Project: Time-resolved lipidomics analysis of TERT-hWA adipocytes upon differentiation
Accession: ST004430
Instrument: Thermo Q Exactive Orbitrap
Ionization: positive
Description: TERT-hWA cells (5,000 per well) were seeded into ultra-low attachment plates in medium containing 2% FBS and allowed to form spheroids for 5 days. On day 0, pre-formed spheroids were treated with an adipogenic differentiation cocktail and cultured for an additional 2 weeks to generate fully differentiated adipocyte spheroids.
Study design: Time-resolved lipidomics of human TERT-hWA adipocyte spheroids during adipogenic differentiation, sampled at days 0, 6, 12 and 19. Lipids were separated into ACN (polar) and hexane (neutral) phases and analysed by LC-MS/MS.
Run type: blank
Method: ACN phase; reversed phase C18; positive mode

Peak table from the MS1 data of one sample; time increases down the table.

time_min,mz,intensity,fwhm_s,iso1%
13.10,492.4418,6.8e4,13,-
13.10,285.2428,3.9e4,24,-
13.10,373.0699,3.5e4,66,-
13.10,404.2649,3.4e4,27,-
13.14,419.3525,1.3e5,13,-
13.14,943.7372,1.2e5,19,51
13.14,590.5522,8.2e4,16,-
13.14,332.0059,4.3e4,70,-
13.14,408.3325,3.1e4,19,-
13.14,364.3059,3.0e4,16,-
13.18,265.1801,5.2e4,255,-
13.18,373.1397,4.7e4,174,-
13.18,253.2164,4.5e4,190,-
13.18,400.2336,4.2e4,169,-
13.18,381.3415,3.9e4,142,-
13.18,338.2692,3.8e4,45,-
13.18,628.1942,3.4e4,21,-
13.18,420.9687,2.9e4,19,-
13.23,258.2068,4.0e4,174,-
13.23,300.2538,3.7e4,66,-
13.23,439.8726,3.6e4,64,-
13.23,305.2452,3.4e4,13,-
13.23,318.1189,3.1e4,16,-
13.27,309.2838,4.2e4,40,-
13.27,283.1756,4.0e4,24,-
13.27,563.3713,3.2e4,24,-
13.32,318.2280,5.3e4,372,-
13.32,397.1841,4.0e4,27,-
13.32,344.2070,3.3e4,16,-
13.36,352.2337,4.6e4,284,-
13.36,625.8498,3.8e4,19,-
13.36,766.7792,3.6e4,30,-
13.45,393.2874,3.9e4,16,-
13.45,406.3296,3.4e4,22,-
13.50,638.6571,1.1e5,19,40
13.50,652.6727,1.1e5,16,50
13.50,596.6101,8.9e4,22,-
13.50,659.5007,7.0e4,11,-
13.50,635.8801,4.4e4,182,-
13.50,330.1703,4.1e4,30,-
